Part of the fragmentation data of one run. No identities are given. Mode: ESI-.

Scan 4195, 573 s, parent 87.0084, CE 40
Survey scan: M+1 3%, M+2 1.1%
50.3299 [6], 56.9701 [5], 57.5254 [5], 68.8160 [6], 72.2850 [5], 87.0084 [100]

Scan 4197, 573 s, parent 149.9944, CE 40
52.7802 [66], 79.8329 [68], 87.3578 [62], 92.9278 [72], 94.1835 [62], 109.0409 [71], 116.2371 [70], 149.9954 [100]

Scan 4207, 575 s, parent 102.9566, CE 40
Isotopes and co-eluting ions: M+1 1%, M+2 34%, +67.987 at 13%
57.0339 [9], 59.0133 [100], 74.9615 [21], 92.0843 [9]

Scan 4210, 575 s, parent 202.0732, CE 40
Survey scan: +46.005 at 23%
52.6651 [54], 55.0799 [51], 64.3489 [52], 80.6451 [51], 99.6474 [49], 121.0659 [100], 158.1146 [51], 183.7733 [53]

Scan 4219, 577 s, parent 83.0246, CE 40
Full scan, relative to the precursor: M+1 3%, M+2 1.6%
68.0010 [2], 83.0247 [100]

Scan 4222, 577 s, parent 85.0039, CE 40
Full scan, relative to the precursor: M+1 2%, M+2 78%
57.9927 [5], 62.9095 [1], 85.0038 [100]

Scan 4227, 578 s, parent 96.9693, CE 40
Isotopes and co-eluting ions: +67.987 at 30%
78.9585 [100], 96.9691 [16]

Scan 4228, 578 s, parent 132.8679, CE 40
59.9280 [2], 70.0119 [2], 78.9587 [3], 91.0300 [3], 105.9926 [2], 132.8680 [100]

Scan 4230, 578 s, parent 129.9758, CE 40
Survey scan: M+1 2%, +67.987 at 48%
55.9242 [3], 61.9877 [100], 65.0139 [4], 89.0142 [3], 89.9212 [2], 92.0841 [5], 94.9248 [2]

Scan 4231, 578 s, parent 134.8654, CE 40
65.0139 [7], 90.9247 [2], 91.0300 [3], 92.0250 [2], 92.0865 [2], 107.0253 [2], 134.8656 [100]

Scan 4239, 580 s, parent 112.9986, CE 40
68.9952 [100]

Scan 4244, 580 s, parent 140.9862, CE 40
52.0705 [36], 82.9540 [65], 83.0249 [100], 92.0831 [59], 97.0596 [62], 98.0247 [40], 135.1273 [39]

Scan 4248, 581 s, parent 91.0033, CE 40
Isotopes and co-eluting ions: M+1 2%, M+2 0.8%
65.0140 [100], 70.8591 [62]

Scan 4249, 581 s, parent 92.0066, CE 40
65.0139 [100]

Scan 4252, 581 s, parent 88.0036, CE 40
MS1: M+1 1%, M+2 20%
60.4144 [12], 60.9924 [100], 88.0036 [99]

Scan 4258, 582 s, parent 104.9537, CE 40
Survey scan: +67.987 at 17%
69.1449 [100], 83.4474 [91]

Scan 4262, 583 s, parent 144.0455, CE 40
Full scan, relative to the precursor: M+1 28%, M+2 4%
92.0856 [1], 100.9042 [1], 116.0508 [1], 118.0416 [1], 144.0459 [100]

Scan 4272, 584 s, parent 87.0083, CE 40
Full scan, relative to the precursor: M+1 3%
65.7157 [5], 74.0163 [5], 87.0083 [100]

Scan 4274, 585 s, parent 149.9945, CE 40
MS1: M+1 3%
59.0130 [68], 65.0139 [100], 106.0042 [71], 122.9518 [86]

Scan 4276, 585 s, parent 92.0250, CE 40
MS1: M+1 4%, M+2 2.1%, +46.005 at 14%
65.0139 [100], 92.0250 [42]

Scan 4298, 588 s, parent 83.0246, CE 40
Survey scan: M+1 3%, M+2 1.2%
68.0010 [2], 83.0247 [100]

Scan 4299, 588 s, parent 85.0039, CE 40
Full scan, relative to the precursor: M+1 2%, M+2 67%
57.9927 [6], 71.9438 [1], 85.0039 [100]

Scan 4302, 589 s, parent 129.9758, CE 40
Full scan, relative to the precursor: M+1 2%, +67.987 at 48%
60.9994 [2], 61.9877 [100], 65.0139 [13], 88.0401 [4], 89.0145 [4], 103.0299 [3], 121.8379 [2]

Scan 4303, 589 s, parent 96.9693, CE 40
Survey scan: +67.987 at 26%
78.9585 [100], 96.9691 [16]

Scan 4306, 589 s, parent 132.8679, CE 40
67.0296 [3], 81.9433 [2], 91.0300 [3], 96.9698 [8], 106.0413 [4], 132.8680 [100]

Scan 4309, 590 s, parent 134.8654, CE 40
65.0140 [2], 70.0229 [2], 92.0844 [11], 134.8656 [100]

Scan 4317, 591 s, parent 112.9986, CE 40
68.9952 [100]

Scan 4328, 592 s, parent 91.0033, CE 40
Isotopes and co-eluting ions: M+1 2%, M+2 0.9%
65.0141 [100], 87.9438 [37]

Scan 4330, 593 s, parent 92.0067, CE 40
65.0139 [100]

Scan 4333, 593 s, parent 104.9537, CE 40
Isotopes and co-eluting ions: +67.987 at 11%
51.2955 [73], 92.0820 [100]

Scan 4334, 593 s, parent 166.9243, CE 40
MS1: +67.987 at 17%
52.2694 [6], 54.5796 [5], 82.0408 [6], 110.9343 [37], 138.9298 [100]

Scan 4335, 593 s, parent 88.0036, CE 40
60.0513 [11], 60.9924 [100], 88.0038 [82]

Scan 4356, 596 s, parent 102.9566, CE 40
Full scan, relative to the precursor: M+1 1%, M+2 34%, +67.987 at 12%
59.0133 [100], 74.9615 [21], 82.0211 [5]

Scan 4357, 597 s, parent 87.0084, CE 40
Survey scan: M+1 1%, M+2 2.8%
55.2372 [5], 61.9626 [5], 64.8885 [4], 78.5204 [5], 80.3333 [5], 87.0084 [100]

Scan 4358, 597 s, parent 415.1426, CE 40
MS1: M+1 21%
60.0257 [15], 79.9573 [100], 80.9649 [60], 150.0677 [19], 157.0769 [25], 185.0725 [66], 197.8958 [16], 238.0050 [21], 340.9196 [17], 379.1884 [17], 415.1434 [84]

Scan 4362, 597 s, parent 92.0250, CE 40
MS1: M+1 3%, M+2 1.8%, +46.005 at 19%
65.0140 [100], 92.0250 [44]

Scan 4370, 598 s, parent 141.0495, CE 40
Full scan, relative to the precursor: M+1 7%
96.0532 [3], 97.0596 [100], 141.0496 [28]

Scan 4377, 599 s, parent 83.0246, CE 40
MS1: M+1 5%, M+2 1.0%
56.0009 [1], 68.0011 [1], 83.0247 [100]

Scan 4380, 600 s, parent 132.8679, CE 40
56.9484 [1], 65.0141 [2], 67.0297 [2], 91.0297 [4], 105.0458 [2], 106.0408 [3], 132.8680 [100]

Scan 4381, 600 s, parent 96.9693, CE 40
78.9585 [100], 96.9691 [17]

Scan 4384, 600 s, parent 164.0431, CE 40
93.0342 [4], 119.0503 [100], 120.0536 [30], 136.9324 [6]

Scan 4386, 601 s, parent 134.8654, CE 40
65.0139 [2], 91.0296 [1], 92.0858 [2], 134.8656 [100]

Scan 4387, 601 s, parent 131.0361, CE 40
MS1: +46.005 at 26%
62.9508 [10], 65.0139 [44], 89.0145 [63], 92.0852 [10], 131.0367 [100]

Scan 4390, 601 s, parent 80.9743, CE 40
52.1086 [95], 72.6085 [91], 78.9592 [100]

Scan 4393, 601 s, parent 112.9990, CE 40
68.9952 [100]

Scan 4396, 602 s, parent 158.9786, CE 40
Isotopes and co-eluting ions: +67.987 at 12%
78.1552 [7], 92.0848 [7], 102.9885 [100], 104.6025 [6], 106.1601 [6], 123.3096 [6], 130.9841 [97]

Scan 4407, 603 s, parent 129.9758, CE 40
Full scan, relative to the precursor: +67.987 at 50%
61.9877 [100], 65.0139 [6], 68.0351 [2], 68.9426 [2], 89.0146 [3], 92.0844 [14]

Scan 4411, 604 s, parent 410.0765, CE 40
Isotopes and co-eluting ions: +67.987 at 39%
86.9930 [33], 92.0853 [100], 149.8488 [36], 218.0133 [45], 289.9956 [33], 374.4014 [36]

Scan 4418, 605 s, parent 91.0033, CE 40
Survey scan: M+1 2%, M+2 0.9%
52.9562 [92], 54.4167 [97], 86.2524 [100]

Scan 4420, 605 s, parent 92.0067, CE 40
65.0139 [100]

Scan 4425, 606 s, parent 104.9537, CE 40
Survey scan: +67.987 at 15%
92.0844 [100]

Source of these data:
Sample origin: Canis lupus familiaris
MS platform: Thermo Q Exactive Orbitrap
Material: serum
Sample: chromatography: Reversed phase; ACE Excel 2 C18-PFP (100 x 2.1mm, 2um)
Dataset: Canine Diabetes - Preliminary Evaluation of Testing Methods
